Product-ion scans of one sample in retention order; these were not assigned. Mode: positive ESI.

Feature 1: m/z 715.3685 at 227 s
{84.9591(0.05); 267.1005(0.05); 295.0956(0.90); 313.1058(1.00); 331.1167(0.49); 505.2320(0.67); 523.2430(0.26)}

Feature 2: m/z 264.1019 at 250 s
{160.0519(0.24); 219.0907(1.00)}

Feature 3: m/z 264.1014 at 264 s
{120.0801(0.09); 219.0922(0.17); 264.1042(1.00)}

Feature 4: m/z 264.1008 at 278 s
{120.0804(0.11); 138.0560(0.06); 169.0566(0.14); 217.0748(0.15); 262.0976(0.44); 264.1021(1.00)}

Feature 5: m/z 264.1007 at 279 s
{120.0806(0.06); 142.0392(0.06); 160.0501(0.07); 217.0749(0.28); 262.0967(1.00); 264.1012(0.83)}

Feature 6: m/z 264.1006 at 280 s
{91.0537(0.10); 142.0402(0.07); 160.0516(0.08); 182.0483(0.12); 217.0753(0.28); 262.0971(1.00); 264.1016(0.94)}

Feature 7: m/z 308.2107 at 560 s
{83.0857(0.54); 95.0854(0.90); 291.1641(1.00)}

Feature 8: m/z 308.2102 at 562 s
{95.0855(0.89); 217.1949(0.53); 253.2138(0.78); 299.2046(1.00)}

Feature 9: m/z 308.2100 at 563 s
{81.0698(0.75); 253.2151(1.00)}

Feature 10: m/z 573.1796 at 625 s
{119.0855(1.00); 260.9925(0.05); 377.0559(0.16); 573.1794(0.47)}

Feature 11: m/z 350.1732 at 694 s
{81.0700(0.05); 124.1120(0.50); 136.0521(1.00); 138.0496(0.23); 350.1732(0.35)}

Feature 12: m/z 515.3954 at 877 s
{85.1005(0.04); 112.0275(1.00); 121.0328(0.12); 231.1418(0.34); 350.2572(0.66); 515.3956(0.26)}

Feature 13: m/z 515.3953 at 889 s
{71.0849(0.03); 85.1009(0.04); 112.0274(0.25); 131.0008(0.13); 223.0480(0.24); 231.1418(0.42); 240.1465(0.05); 295.1932(0.20); 313.2037(0.14); 331.2148(0.09); 350.2563(1.00); 359.2611(0.03); 387.2394(0.19); 515.3935(0.37)}

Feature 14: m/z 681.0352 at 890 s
{231.1420(0.05); 350.2567(0.32); 350.7585(0.14); 353.2649(1.00); 354.2682(0.09); 387.2402(0.01); 515.3940(0.13)}

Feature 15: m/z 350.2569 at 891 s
{85.1007(0.07); 112.0273(0.23); 131.0010(0.54); 231.1423(0.13); 295.1934(0.31); 313.2044(0.25); 331.2151(0.17); 350.2565(1.00)}

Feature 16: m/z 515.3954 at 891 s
{71.0851(0.04); 95.0852(0.05); 112.0274(0.30); 121.0327(0.03); 131.0008(0.14); 223.0484(0.24); 231.1422(0.46); 240.1481(0.07); 295.1931(0.21); 313.2049(0.16); 331.2151(0.08); 350.2565(1.00); 387.2406(0.22); 515.3949(0.37)}

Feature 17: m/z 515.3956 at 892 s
{71.0853(0.03); 95.0853(0.08); 112.0279(0.30); 131.0018(0.15); 223.0486(0.27); 231.1431(0.42); 240.1487(0.08); 295.1943(0.24); 313.2048(0.16); 350.2576(1.00); 387.2419(0.18); 515.3959(0.37)}

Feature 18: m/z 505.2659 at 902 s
{81.0695(0.02); 124.1116(0.26); 136.0516(1.00); 138.0484(0.16); 505.2660(0.28)}

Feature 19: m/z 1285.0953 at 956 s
{581.2413(0.10); 637.3051(1.00); 659.2870(0.61); 966.9466(0.10); 1273.6027(0.39); 1285.0964(0.22)}

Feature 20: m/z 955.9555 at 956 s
{525.1785(0.03); 581.2422(0.29); 637.3046(1.00)}

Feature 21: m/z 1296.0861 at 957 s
{637.3066(0.07); 659.2869(1.00); 660.2902(0.36); 661.2925(0.07); 677.2983(0.01); 975.4586(0.03); 977.9379(0.17); 1293.5924(0.07); 1294.0999(0.05)}

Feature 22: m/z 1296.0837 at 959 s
{637.3052(0.05); 659.2866(1.00); 660.2894(0.36); 677.2993(0.01); 975.4590(0.02); 977.9373(0.16); 1293.5934(0.05)}

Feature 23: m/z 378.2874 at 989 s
{85.1008(0.11); 112.0275(0.24); 131.0010(0.42); 323.2241(0.32); 378.2877(1.00)}

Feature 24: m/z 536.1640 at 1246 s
{147.0660(0.52); 149.0450(0.35); 167.0562(0.07); 221.0855(0.15); 225.0435(0.10); 265.0196(0.05); 281.0515(1.00); 299.0630(0.71); 326.9667(0.16); 344.9781(0.12); 415.0363(0.09); 503.1089(0.30); 519.1401(0.19); 536.1672(0.20)}

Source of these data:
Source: Burkholderia multivorans
Mass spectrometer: impact II
Preparation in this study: Culture extracts by ethyl acetate or SPE, LC-MS/MS on a Bruker impact II QTOF, centroided mzXML, feature-based molecular networking with MZmine 2.
Strain: CF1
Medium: LB
Extract: ethyl acetate
Time: 24 h
Data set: Molecular Networking Example Dataset - Burkholderia LB
